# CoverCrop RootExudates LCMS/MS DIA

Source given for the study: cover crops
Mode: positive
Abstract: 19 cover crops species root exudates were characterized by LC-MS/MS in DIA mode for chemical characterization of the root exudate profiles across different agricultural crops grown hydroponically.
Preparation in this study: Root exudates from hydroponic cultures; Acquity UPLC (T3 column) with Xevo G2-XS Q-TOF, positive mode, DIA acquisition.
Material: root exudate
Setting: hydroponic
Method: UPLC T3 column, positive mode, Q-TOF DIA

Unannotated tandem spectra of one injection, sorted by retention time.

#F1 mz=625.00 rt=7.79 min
128.062 | 9; 129.069 | 4; 185.060 | 36; 199.076 | 4; 200.083 | 69; 201.087 | 10; 215.107 | 51; 216.111 | 8; 300.268 | 5; 327.141 | 14; 329.138 | 6; 335.162 | 100; 336.166 | 22; 399.199 | 29; 400.203 | 5; 597.360 | 58; 598.364 | 18; 613.334 | 6.

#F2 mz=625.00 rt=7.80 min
128.062 | 11; 185.060 | 32; 200.083 | 64; 201.087 | 9; 211.112 | 7; 215.107 | 49; 300.269 | 11; 327.141 | 42; 329.137 | 19; 335.162 | 100; 336.165 | 20; 351.156 | 9; 399.199 | 80; 400.202 | 15; 576.435 | 8; 597.360 | 82; 598.364 | 25; 613.333 | 8.

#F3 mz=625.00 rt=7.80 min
128.062 | 7; 185.060 | 12; 200.084 | 25; 211.112 | 8; 215.106 | 23; 300.269 | 10; 312.269 | 7; 327.142 | 52; 328.145 | 6; 329.137 | 25; 335.162 | 39; 336.165 | 7; 351.157 | 13; 399.199 | 100; 400.202 | 19; 576.434 | 6; 597.361 | 48; 598.365 | 15.

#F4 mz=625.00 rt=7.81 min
128.062 | 5; 139.003 | 5; 155.086 | 5; 200.083 | 8; 211.113 | 7; 215.105 | 8; 268.207 | 4; 300.269 | 10; 312.269 | 6; 327.142 | 48; 328.145 | 7; 329.137 | 22; 335.161 | 12; 351.157 | 12; 399.199 | 100; 400.203 | 18; 597.360 | 19; 598.364 | 6.

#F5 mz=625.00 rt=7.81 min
139.003 | 5; 211.111 | 6; 215.094 | 6; 265.108 | 6; 268.206 | 5; 289.115 | 8; 295.131 | 5; 300.268 | 11; 312.268 | 8; 327.141 | 46; 328.145 | 6; 329.137 | 21; 335.162 | 5; 351.157 | 11; 399.199 | 100; 400.202 | 18; 433.220 | 6; 597.359 | 9.

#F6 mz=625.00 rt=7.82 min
207.066 | 6; 211.112 | 6; 215.092 | 8; 265.107 | 9; 279.094 | 6; 289.115 | 17; 295.132 | 11; 300.268 | 13; 312.268 | 9; 314.285 | 8; 327.141 | 40; 329.137 | 18; 351.156 | 10; 399.199 | 100; 400.202 | 18; 425.179 | 7; 433.220 | 20; 567.277 | 6.

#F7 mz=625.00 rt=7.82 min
201.047 | 13; 207.065 | 10; 215.093 | 13; 265.107 | 15; 279.094 | 11; 289.115 | 34; 295.132 | 23; 300.269 | 23; 312.269 | 16; 314.284 | 17; 327.141 | 38; 329.137 | 16; 399.198 | 100; 400.202 | 18; 425.178 | 11; 433.219 | 57; 434.222 | 12; 567.275 | 13.

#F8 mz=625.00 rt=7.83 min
201.046 | 17; 207.065 | 16; 215.092 | 21; 265.107 | 24; 266.190 | 14; 279.094 | 18; 289.115 | 57; 295.132 | 36; 300.268 | 32; 312.269 | 23; 314.284 | 26; 327.142 | 25; 399.199 | 82; 400.203 | 14; 433.220 | 100; 434.224 | 23; 479.295 | 15; 567.276 | 21.

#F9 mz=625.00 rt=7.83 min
133.088 | 13; 201.047 | 16; 207.066 | 15; 215.092 | 19; 242.155 | 14; 265.107 | 22; 266.191 | 15; 268.206 | 14; 279.095 | 16; 289.115 | 56; 295.132 | 35; 300.269 | 34; 312.269 | 26; 314.284 | 26; 399.199 | 56; 433.220 | 100; 434.224 | 23; 567.275 | 21.

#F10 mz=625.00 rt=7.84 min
133.087 | 20; 201.047 | 22; 207.065 | 20; 211.111 | 22; 215.093 | 27; 265.107 | 31; 268.206 | 22; 279.094 | 22; 289.115 | 69; 295.132 | 45; 300.269 | 44; 312.269 | 39; 314.284 | 35; 399.198 | 68; 433.219 | 100; 434.223 | 21; 545.329 | 23; 567.274 | 26.

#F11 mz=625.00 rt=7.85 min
201.047 | 26; 207.065 | 24; 211.112 | 32; 215.093 | 28; 250.159 | 23; 265.107 | 34; 268.205 | 26; 279.094 | 25; 289.114 | 73; 295.132 | 49; 300.269 | 52; 312.268 | 46; 314.284 | 39; 351.158 | 26; 399.199 | 100; 433.220 | 70; 545.330 | 28; 567.277 | 27.

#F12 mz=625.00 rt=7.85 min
201.047 | 20; 207.065 | 20; 211.112 | 31; 215.092 | 20; 250.159 | 19; 265.107 | 23; 268.206 | 23; 279.094 | 21; 289.115 | 47; 295.132 | 32; 300.269 | 40; 312.269 | 32; 314.284 | 29; 329.136 | 33; 351.156 | 28; 399.199 | 100; 433.220 | 26; 609.158 | 22.

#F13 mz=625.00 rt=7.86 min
201.047 | 15; 207.066 | 16; 211.112 | 23; 265.107 | 14; 268.206 | 18; 279.094 | 14; 282.222 | 14; 289.115 | 29; 295.133 | 21; 300.268 | 28; 312.269 | 25; 314.285 | 21; 329.136 | 42; 351.157 | 25; 353.171 | 15; 399.199 | 100; 400.203 | 19; 609.158 | 24.

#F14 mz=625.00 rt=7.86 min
128.062 | 10; 155.085 | 10; 207.065 | 10; 211.112 | 17; 268.206 | 10; 289.115 | 16; 295.132 | 11; 297.185 | 16; 300.268 | 18; 310.180 | 12; 312.268 | 15; 314.284 | 14; 329.137 | 35; 351.157 | 16; 353.173 | 11; 399.199 | 100; 400.203 | 18; 609.157 | 17.

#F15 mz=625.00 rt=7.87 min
115.054 | 7; 128.062 | 7; 155.085 | 6; 211.112 | 11; 264.175 | 8; 268.206 | 6; 279.094 | 6; 289.115 | 7; 297.185 | 16; 300.269 | 11; 310.180 | 17; 312.269 | 9; 314.284 | 9; 329.136 | 22; 351.157 | 8; 399.199 | 100; 400.203 | 19; 609.157 | 13.

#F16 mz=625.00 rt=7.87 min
115.054 | 5; 128.063 | 5; 139.003 | 5; 211.113 | 8; 227.096 | 5; 264.175 | 9; 297.185 | 15; 300.270 | 8; 310.180 | 20; 311.182 | 5; 312.268 | 6; 314.284 | 6; 327.141 | 6; 329.136 | 12; 343.138 | 5; 399.199 | 100; 400.202 | 18; 609.157 | 10.

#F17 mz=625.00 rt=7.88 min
139.003 | 5; 195.105 | 4; 211.112 | 5; 227.095 | 6; 264.175 | 10; 292.170 | 4; 297.185 | 12; 300.270 | 7; 310.180 | 22; 311.183 | 5; 314.284 | 5; 327.142 | 5; 329.137 | 7; 399.199 | 100; 400.202 | 19; 409.184 | 7; 563.375 | 5; 609.158 | 9.

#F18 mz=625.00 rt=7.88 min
139.003 | 6; 211.112 | 4; 227.095 | 5; 264.175 | 11; 292.170 | 5; 297.185 | 9; 300.272 | 6; 310.180 | 24; 311.184 | 5; 314.284 | 5; 318.300 | 4; 327.142 | 5; 343.137 | 4; 399.199 | 100; 400.202 | 19; 409.183 | 15; 563.375 | 6; 609.157 | 10.

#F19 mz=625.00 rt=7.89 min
139.002 | 6; 207.066 | 5; 227.095 | 6; 264.175 | 12; 292.170 | 5; 297.186 | 7; 300.271 | 7; 310.181 | 25; 311.184 | 5; 314.284 | 6; 327.142 | 5; 399.199 | 100; 400.202 | 18; 401.190 | 6; 409.183 | 34; 410.186 | 7; 563.376 | 9; 609.158 | 14.

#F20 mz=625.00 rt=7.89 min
203.107 | 7; 207.065 | 8; 227.095 | 6; 236.143 | 7; 264.175 | 14; 300.271 | 10; 310.180 | 28; 312.269 | 7; 314.284 | 8; 321.146 | 17; 399.199 | 100; 400.202 | 18; 401.179 | 7; 409.183 | 79; 410.186 | 15; 563.376 | 15; 609.157 | 23; 610.161 | 6.

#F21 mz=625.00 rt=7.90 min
203.107 | 8; 236.143 | 9; 264.175 | 9; 299.165 | 8; 300.270 | 11; 310.181 | 17; 312.270 | 7; 314.285 | 8; 321.146 | 48; 322.150 | 10; 399.199 | 59; 400.203 | 11; 401.176 | 8; 409.183 | 100; 410.187 | 20; 563.376 | 19; 569.199 | 8; 609.158 | 23.

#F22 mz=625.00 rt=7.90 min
203.106 | 7; 207.066 | 7; 236.144 | 10; 299.165 | 17; 300.269 | 10; 310.181 | 8; 312.269 | 7; 314.285 | 8; 321.146 | 100; 322.150 | 20; 399.199 | 26; 401.174 | 6; 409.183 | 95; 410.186 | 19; 563.376 | 22; 569.199 | 8; 609.158 | 20; 610.162 | 6.

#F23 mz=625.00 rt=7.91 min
203.106 | 4; 207.065 | 4; 236.144 | 6; 299.165 | 15; 300.269 | 6; 312.269 | 4; 314.284 | 5; 321.146 | 100; 321.328 | 3; 322.150 | 19; 399.199 | 6; 409.183 | 45; 410.187 | 9; 477.247 | 8; 563.376 | 15; 564.379 | 4; 569.200 | 5; 609.158 | 11.

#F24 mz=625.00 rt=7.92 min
207.066 | 3; 211.076 | 3; 236.143 | 4; 299.164 | 16; 300.168 | 3; 300.269 | 5; 312.269 | 3; 314.285 | 3; 321.146 | 100; 321.328 | 4; 322.149 | 20; 409.183 | 23; 410.186 | 5; 477.246 | 7; 563.376 | 14; 564.378 | 4; 569.199 | 3; 609.158 | 8.

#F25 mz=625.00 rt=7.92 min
207.065 | 3; 236.144 | 3; 299.165 | 16; 300.168 | 3; 300.269 | 4; 312.269 | 3; 314.284 | 4; 321.146 | 100; 321.328 | 3; 322.150 | 20; 323.155 | 3; 409.184 | 17; 410.187 | 3; 477.246 | 7; 563.377 | 16; 564.379 | 4; 569.201 | 3; 609.158 | 7.

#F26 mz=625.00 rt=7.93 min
236.143 | 3; 242.154 | 5; 299.165 | 16; 300.168 | 3; 300.269 | 5; 312.269 | 4; 314.285 | 4; 321.146 | 100; 321.328 | 3; 322.150 | 20; 323.156 | 3; 409.183 | 24; 410.187 | 5; 477.247 | 7; 563.376 | 21; 564.379 | 6; 569.200 | 3; 609.158 | 7.

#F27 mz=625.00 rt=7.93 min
200.108 | 5; 203.106 | 5; 242.154 | 14; 283.170 | 4; 299.165 | 16; 300.268 | 7; 302.285 | 4; 312.268 | 5; 314.285 | 7; 321.146 | 100; 322.150 | 19; 323.157 | 4; 409.183 | 55; 410.187 | 11; 477.248 | 7; 563.376 | 36; 564.379 | 10; 609.158 | 9.

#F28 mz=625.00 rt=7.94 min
175.112 | 6; 200.107 | 7; 203.107 | 10; 242.154 | 21; 263.129 | 7; 283.169 | 6; 299.165 | 11; 300.269 | 9; 302.285 | 6; 312.269 | 6; 314.284 | 9; 321.146 | 68; 322.150 | 13; 409.183 | 100; 410.187 | 20; 563.376 | 49; 564.379 | 14; 609.158 | 8.

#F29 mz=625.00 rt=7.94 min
175.112 | 6; 200.108 | 7; 203.107 | 10; 242.155 | 20; 263.128 | 6; 268.206 | 5; 283.170 | 6; 300.268 | 7; 302.284 | 5; 312.270 | 6; 314.284 | 8; 321.147 | 27; 322.150 | 5; 409.184 | 100; 410.187 | 19; 563.376 | 46; 564.379 | 13; 609.158 | 5.

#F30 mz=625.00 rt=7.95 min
175.112 | 6; 200.108 | 6; 201.047 | 4; 203.107 | 10; 242.155 | 18; 263.129 | 7; 268.207 | 6; 283.170 | 6; 300.269 | 7; 302.285 | 4; 312.269 | 6; 314.285 | 8; 321.146 | 11; 409.184 | 100; 410.187 | 20; 411.196 | 7; 563.376 | 48; 564.380 | 15.

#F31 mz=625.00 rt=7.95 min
105.071 | 5; 175.112 | 6; 203.107 | 10; 207.067 | 6; 242.154 | 16; 263.129 | 7; 268.206 | 9; 283.169 | 7; 300.268 | 9; 312.269 | 7; 314.285 | 11; 321.147 | 6; 409.183 | 100; 410.187 | 20; 411.198 | 21; 507.357 | 7; 563.377 | 66; 564.380 | 19.

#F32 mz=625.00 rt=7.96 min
149.024 | 9; 203.107 | 9; 207.067 | 14; 242.154 | 14; 268.206 | 15; 283.170 | 11; 300.270 | 13; 312.268 | 10; 314.285 | 15; 401.174 | 11; 409.183 | 98; 410.187 | 20; 411.199 | 83; 412.202 | 16; 507.358 | 11; 563.376 | 100; 564.379 | 27; 601.131 | 18.

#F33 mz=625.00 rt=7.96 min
149.024 | 7; 177.127 | 5; 205.123 | 8; 207.066 | 9; 229.048 | 7; 265.145 | 7; 268.206 | 7; 300.269 | 7; 312.269 | 5; 314.284 | 8; 401.172 | 6; 409.184 | 30; 411.199 | 100; 412.202 | 20; 563.376 | 53; 564.379 | 15; 601.132 | 19; 602.135 | 5.

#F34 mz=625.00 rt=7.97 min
149.024 | 6; 177.127 | 5; 205.122 | 8; 207.066 | 7; 229.048 | 5; 265.144 | 6; 268.206 | 4; 300.269 | 4; 314.284 | 4; 409.184 | 9; 411.199 | 100; 411.404 | 4; 412.202 | 20; 413.205 | 3; 563.377 | 29; 564.379 | 8; 601.131 | 16; 602.135 | 5.

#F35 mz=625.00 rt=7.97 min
105.070 | 3; 119.085 | 3; 149.023 | 6; 177.127 | 6; 205.122 | 8; 207.066 | 7; 229.048 | 5; 265.144 | 7; 314.284 | 3; 409.184 | 4; 411.199 | 100; 411.404 | 4; 412.202 | 22; 413.205 | 3; 563.376 | 20; 564.379 | 6; 601.131 | 16; 602.135 | 5.

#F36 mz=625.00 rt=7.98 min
119.086 | 2; 149.024 | 7; 177.127 | 6; 205.123 | 8; 207.066 | 8; 229.048 | 5; 265.144 | 7; 314.284 | 3; 409.183 | 4; 411.199 | 100; 411.404 | 4; 412.202 | 22; 413.124 | 2; 413.205 | 3; 563.376 | 17; 564.379 | 5; 601.131 | 20; 602.135 | 6.

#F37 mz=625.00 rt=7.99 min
149.024 | 8; 177.127 | 6; 205.122 | 8; 207.066 | 9; 229.048 | 7; 265.144 | 7; 314.284 | 3; 409.184 | 4; 411.199 | 100; 411.404 | 4; 412.202 | 22; 413.205 | 4; 507.357 | 3; 521.273 | 4; 563.377 | 16; 564.380 | 4; 601.131 | 24; 602.135 | 7.

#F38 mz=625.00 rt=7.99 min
149.024 | 9; 177.127 | 5; 205.123 | 8; 207.066 | 11; 229.047 | 7; 265.144 | 7; 280.206 | 5; 362.285 | 7; 399.199 | 5; 409.184 | 6; 411.199 | 100; 412.202 | 21; 437.194 | 7; 521.273 | 7; 563.376 | 16; 564.379 | 5; 601.131 | 28; 602.135 | 9.

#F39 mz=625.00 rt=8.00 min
119.086 | 7; 149.023 | 9; 205.122 | 7; 207.066 | 12; 229.048 | 7; 265.145 | 6; 280.206 | 7; 362.284 | 11; 399.199 | 9; 409.183 | 10; 411.199 | 100; 412.203 | 20; 437.194 | 17; 521.273 | 9; 563.377 | 18; 564.379 | 5; 601.132 | 30; 602.135 | 9.

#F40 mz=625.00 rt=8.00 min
119.086 | 10; 149.024 | 9; 205.122 | 7; 207.066 | 12; 229.047 | 7; 268.206 | 7; 280.206 | 8; 362.284 | 13; 399.199 | 16; 409.183 | 18; 411.199 | 100; 412.202 | 19; 437.193 | 27; 438.197 | 7; 521.273 | 10; 563.376 | 20; 601.131 | 28; 602.135 | 8.

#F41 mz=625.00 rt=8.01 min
119.086 | 9; 149.024 | 6; 177.127 | 6; 205.123 | 7; 207.066 | 9; 265.145 | 6; 268.206 | 8; 362.284 | 9; 399.199 | 24; 409.184 | 21; 411.199 | 100; 412.202 | 20; 437.193 | 26; 438.197 | 6; 521.273 | 7; 563.376 | 17; 601.131 | 19; 602.135 | 6.

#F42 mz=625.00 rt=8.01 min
119.086 | 7; 139.003 | 4; 177.127 | 6; 205.122 | 7; 207.066 | 5; 265.144 | 6; 268.206 | 7; 314.284 | 4; 362.284 | 5; 399.199 | 32; 400.203 | 6; 409.184 | 19; 411.199 | 100; 412.202 | 20; 437.194 | 18; 438.198 | 4; 563.376 | 12; 601.131 | 10.

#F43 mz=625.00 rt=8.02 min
119.086 | 5; 139.003 | 5; 177.127 | 6; 205.123 | 8; 265.144 | 6; 268.206 | 6; 300.269 | 3; 314.284 | 4; 399.199 | 40; 400.203 | 7; 409.183 | 14; 411.199 | 100; 411.404 | 4; 412.202 | 20; 413.204 | 3; 437.193 | 9; 563.375 | 9; 601.131 | 5.

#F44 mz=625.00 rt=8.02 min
119.086 | 3; 139.003 | 5; 159.117 | 2; 177.127 | 7; 205.122 | 8; 265.144 | 6; 268.206 | 4; 300.268 | 3; 314.284 | 4; 399.199 | 42; 400.203 | 8; 409.183 | 9; 411.199 | 100; 411.404 | 4; 412.202 | 21; 413.205 | 3; 437.194 | 4; 563.376 | 7.

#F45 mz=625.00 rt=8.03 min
119.085 | 2; 139.003 | 5; 177.127 | 7; 205.122 | 9; 236.143 | 3; 237.148 | 3; 265.144 | 7; 268.206 | 3; 300.269 | 2; 314.284 | 4; 399.199 | 40; 400.202 | 8; 409.183 | 6; 411.199 | 100; 411.404 | 4; 412.202 | 22; 413.204 | 3; 563.375 | 5.

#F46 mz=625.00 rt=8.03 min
139.003 | 4; 159.117 | 2; 177.127 | 7; 205.123 | 9; 236.144 | 3; 237.148 | 2; 265.144 | 6; 314.284 | 3; 399.199 | 30; 400.203 | 6; 409.184 | 3; 411.199 | 100; 412.204 | 18; 413.208 | 3; 563.376 | 4.

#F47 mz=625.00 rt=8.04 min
139.003 | 3; 177.127 | 7; 205.122 | 8; 236.143 | 3; 237.148 | 3; 265.144 | 6; 314.284 | 3; 353.172 | 3; 399.199 | 22; 400.202 | 4; 411.199 | 100; 412.202 | 20; 563.375 | 3.

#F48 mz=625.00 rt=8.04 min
139.002 | 2; 177.127 | 8; 205.122 | 10; 236.143 | 4; 237.148 | 3; 265.144 | 6; 268.206 | 2; 314.284 | 4; 316.301 | 2; 327.142 | 3; 353.173 | 10; 399.199 | 24; 400.203 | 4; 411.199 | 100; 411.404 | 4; 412.202 | 23; 413.205 | 4; 563.375 | 3.

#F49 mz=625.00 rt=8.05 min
139.004 | 3; 177.127 | 7; 189.091 | 4; 205.122 | 9; 236.144 | 4; 265.145 | 6; 268.206 | 4; 314.285 | 6; 327.142 | 5; 353.172 | 31; 354.176 | 6; 399.199 | 26; 400.202 | 5; 411.199 | 100; 411.404 | 4; 412.202 | 21; 413.205 | 3; 563.375 | 3.

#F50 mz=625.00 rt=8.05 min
177.127 | 7; 189.091 | 9; 205.123 | 8; 236.143 | 5; 265.145 | 6; 268.205 | 6; 268.264 | 16; 285.187 | 4; 314.284 | 8; 327.141 | 9; 353.172 | 80; 354.176 | 17; 375.154 | 4; 399.199 | 44; 400.202 | 8; 411.199 | 100; 412.202 | 20; 565.298 | 6.

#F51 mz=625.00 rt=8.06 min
189.091 | 10; 205.123 | 5; 268.205 | 6; 268.264 | 51; 269.267 | 9; 285.188 | 5; 314.284 | 6; 327.141 | 10; 353.172 | 100; 354.176 | 21; 375.154 | 5; 399.199 | 45; 400.202 | 8; 411.199 | 64; 412.202 | 13; 451.319 | 5; 473.301 | 8; 565.297 | 6.

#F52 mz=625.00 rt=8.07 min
189.091 | 9; 205.122 | 4; 206.046 | 5; 268.205 | 5; 268.264 | 100; 269.267 | 19; 285.186 | 4; 314.285 | 4; 327.142 | 8; 353.172 | 83; 354.176 | 16; 399.199 | 35; 400.202 | 6; 411.199 | 53; 412.202 | 11; 451.320 | 10; 473.302 | 15; 565.298 | 5.

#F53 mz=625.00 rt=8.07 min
177.127 | 5; 189.091 | 7; 205.122 | 6; 206.046 | 8; 268.264 | 100; 269.268 | 15; 314.284 | 4; 327.142 | 6; 353.172 | 59; 354.176 | 12; 399.199 | 25; 400.202 | 5; 411.199 | 68; 412.202 | 14; 451.320 | 16; 473.301 | 21; 474.305 | 5; 489.272 | 4.

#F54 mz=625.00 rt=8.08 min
177.127 | 4; 189.091 | 3; 205.123 | 5; 206.046 | 5; 265.145 | 3; 268.264 | 100; 269.267 | 12; 327.141 | 3; 353.172 | 22; 354.175 | 4; 399.198 | 11; 411.199 | 54; 412.202 | 11; 451.319 | 11; 452.323 | 3; 473.301 | 15; 474.304 | 3; 489.273 | 3.

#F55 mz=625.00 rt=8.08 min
177.127 | 5; 205.123 | 5; 206.046 | 4; 265.144 | 4; 268.264 | 100; 269.267 | 14; 314.284 | 2; 327.141 | 2; 353.172 | 11; 399.199 | 7; 411.199 | 58; 411.404 | 2; 412.202 | 13; 413.205 | 2; 451.320 | 9; 473.301 | 12; 474.304 | 3; 489.272 | 2.

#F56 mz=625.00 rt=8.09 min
177.127 | 8; 205.123 | 9; 206.046 | 5; 265.145 | 6; 268.264 | 96; 269.267 | 18; 314.284 | 3; 327.142 | 4; 353.172 | 8; 399.199 | 12; 411.199 | 100; 411.404 | 4; 412.202 | 22; 413.204 | 3; 451.319 | 10; 473.301 | 14; 474.305 | 3; 489.272 | 2.

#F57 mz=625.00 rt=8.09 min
177.127 | 7; 205.123 | 8; 206.047 | 3; 265.144 | 6; 268.264 | 58; 269.267 | 11; 314.284 | 4; 327.142 | 5; 351.156 | 2; 353.172 | 4; 399.199 | 15; 400.203 | 3; 411.199 | 100; 411.404 | 4; 412.203 | 21; 413.204 | 3; 451.320 | 6; 473.301 | 9.

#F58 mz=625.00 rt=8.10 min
177.127 | 6; 205.122 | 7; 265.144 | 6; 268.264 | 35; 269.267 | 6; 314.284 | 5; 327.141 | 7; 351.156 | 3; 399.199 | 19; 400.202 | 3; 409.184 | 3; 411.199 | 100; 411.404 | 3; 412.202 | 20; 413.204 | 3; 451.319 | 3; 473.300 | 5; 551.317 | 4.

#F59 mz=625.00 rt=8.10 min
177.127 | 5; 205.122 | 6; 265.145 | 5; 268.264 | 19; 300.268 | 3; 314.284 | 7; 326.284 | 3; 327.141 | 8; 351.156 | 3; 387.159 | 4; 399.199 | 23; 400.202 | 4; 409.184 | 5; 411.199 | 100; 412.202 | 20; 413.204 | 3; 551.318 | 7; 561.358 | 3.

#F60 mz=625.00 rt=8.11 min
191.107 | 4; 201.047 | 5; 205.122 | 5; 265.146 | 6; 268.264 | 11; 279.094 | 5; 300.269 | 4; 312.269 | 5; 314.284 | 10; 327.141 | 8; 387.158 | 6; 399.199 | 23; 409.184 | 7; 411.199 | 100; 412.202 | 19; 551.318 | 10; 561.359 | 5; 609.322 | 5.

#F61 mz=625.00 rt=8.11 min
201.047 | 8; 265.107 | 7; 279.093 | 8; 282.222 | 6; 300.269 | 7; 302.284 | 7; 312.269 | 6; 314.284 | 14; 326.283 | 7; 327.142 | 7; 387.158 | 7; 399.199 | 19; 409.183 | 12; 411.199 | 100; 412.202 | 19; 551.317 | 11; 561.360 | 8; 609.325 | 11.

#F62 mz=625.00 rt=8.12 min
84.960 | 9; 201.047 | 12; 265.108 | 18; 279.094 | 11; 282.221 | 10; 283.170 | 10; 300.268 | 10; 302.284 | 10; 314.283 | 21; 323.162 | 9; 326.284 | 11; 399.199 | 14; 409.184 | 17; 411.199 | 100; 412.202 | 20; 551.318 | 11; 561.359 | 14; 609.325 | 22.

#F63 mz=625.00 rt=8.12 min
187.075 | 15; 201.047 | 14; 207.066 | 13; 211.112 | 15; 242.155 | 14; 265.108 | 31; 279.094 | 16; 282.222 | 13; 283.169 | 24; 302.284 | 15; 314.284 | 29; 323.161 | 26; 326.285 | 15; 409.183 | 22; 411.199 | 100; 412.202 | 19; 561.360 | 17; 609.324 | 30.

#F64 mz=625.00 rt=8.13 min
187.076 | 23; 201.047 | 13; 207.066 | 13; 211.112 | 19; 242.154 | 18; 265.107 | 32; 270.222 | 13; 283.169 | 37; 302.285 | 14; 314.284 | 28; 323.162 | 43; 326.284 | 16; 401.173 | 15; 409.184 | 20; 411.199 | 100; 412.203 | 20; 561.359 | 18; 609.324 | 25.

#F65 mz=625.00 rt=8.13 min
187.075 | 20; 207.065 | 9; 211.112 | 20; 242.154 | 14; 265.108 | 22; 279.093 | 9; 283.169 | 30; 302.285 | 11; 314.284 | 21; 323.161 | 34; 326.284 | 11; 401.172 | 16; 409.183 | 13; 411.199 | 100; 412.203 | 20; 493.277 | 9; 561.359 | 12; 609.324 | 11.

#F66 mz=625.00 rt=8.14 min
187.075 | 14; 211.112 | 17; 242.154 | 9; 265.107 | 15; 270.222 | 7; 279.094 | 7; 283.169 | 20; 302.284 | 7; 314.284 | 14; 323.161 | 23; 326.284 | 7; 377.173 | 7; 401.172 | 14; 409.183 | 10; 411.199 | 100; 412.202 | 20; 493.278 | 7; 561.358 | 8.

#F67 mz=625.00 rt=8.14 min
187.076 | 8; 205.123 | 7; 211.112 | 15; 265.108 | 10; 270.222 | 6; 283.170 | 13; 302.284 | 5; 314.285 | 12; 323.162 | 13; 326.284 | 5; 377.173 | 6; 401.173 | 10; 409.184 | 7; 411.199 | 100; 412.203 | 20; 493.280 | 7; 561.360 | 6; 595.345 | 9.

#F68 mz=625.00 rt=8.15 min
205.122 | 6; 211.113 | 12; 265.107 | 8; 270.222 | 5; 283.169 | 7; 302.284 | 5; 314.284 | 10; 323.162 | 8; 326.285 | 5; 327.142 | 5; 399.199 | 6; 401.173 | 6; 409.184 | 7; 411.199 | 100; 412.203 | 20; 493.276 | 5; 561.360 | 5; 595.344 | 16.

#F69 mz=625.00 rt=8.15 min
191.108 | 5; 205.122 | 5; 211.112 | 10; 236.144 | 5; 265.107 | 9; 270.222 | 6; 302.284 | 5; 314.284 | 11; 326.284 | 5; 327.142 | 9; 399.198 | 11; 409.184 | 7; 411.199 | 100; 412.202 | 19; 493.279 | 5; 537.302 | 5; 595.344 | 24; 596.347 | 7.

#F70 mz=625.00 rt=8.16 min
191.106 | 5; 201.047 | 6; 211.112 | 8; 236.144 | 6; 265.108 | 9; 270.221 | 6; 279.094 | 6; 302.284 | 5; 314.284 | 11; 326.285 | 6; 327.142 | 13; 399.199 | 16; 409.184 | 6; 411.199 | 100; 412.203 | 19; 537.302 | 5; 595.345 | 31; 596.349 | 9.

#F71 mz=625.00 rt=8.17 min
191.106 | 5; 201.047 | 5; 211.111 | 6; 236.143 | 7; 265.108 | 9; 270.221 | 6; 279.093 | 6; 302.284 | 6; 314.284 | 11; 326.284 | 7; 327.141 | 16; 399.199 | 20; 409.184 | 6; 411.198 | 100; 412.202 | 18; 537.302 | 7; 595.344 | 32; 596.347 | 9.

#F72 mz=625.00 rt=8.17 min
84.960 | 6; 201.047 | 7; 236.144 | 8; 265.107 | 8; 268.207 | 6; 279.094 | 7; 282.221 | 6; 302.284 | 7; 314.284 | 15; 316.300 | 6; 326.284 | 7; 327.142 | 17; 399.199 | 20; 411.199 | 100; 412.203 | 19; 537.303 | 7; 595.344 | 25; 596.349 | 8.

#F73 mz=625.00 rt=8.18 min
84.960 | 8; 191.107 | 6; 201.047 | 8; 236.144 | 8; 265.108 | 10; 279.094 | 8; 282.222 | 7; 300.269 | 7; 302.284 | 7; 314.285 | 16; 316.300 | 8; 326.284 | 9; 327.142 | 14; 399.199 | 18; 411.199 | 100; 412.203 | 20; 537.302 | 7; 595.344 | 18.

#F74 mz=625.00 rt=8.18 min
84.960 | 7; 201.048 | 11; 265.107 | 12; 279.093 | 10; 282.221 | 9; 300.269 | 7; 302.285 | 9; 312.268 | 7; 314.285 | 19; 316.301 | 7; 326.284 | 11; 327.142 | 10; 399.199 | 12; 401.174 | 13; 411.199 | 100; 412.202 | 18; 423.200 | 8; 595.343 | 11.
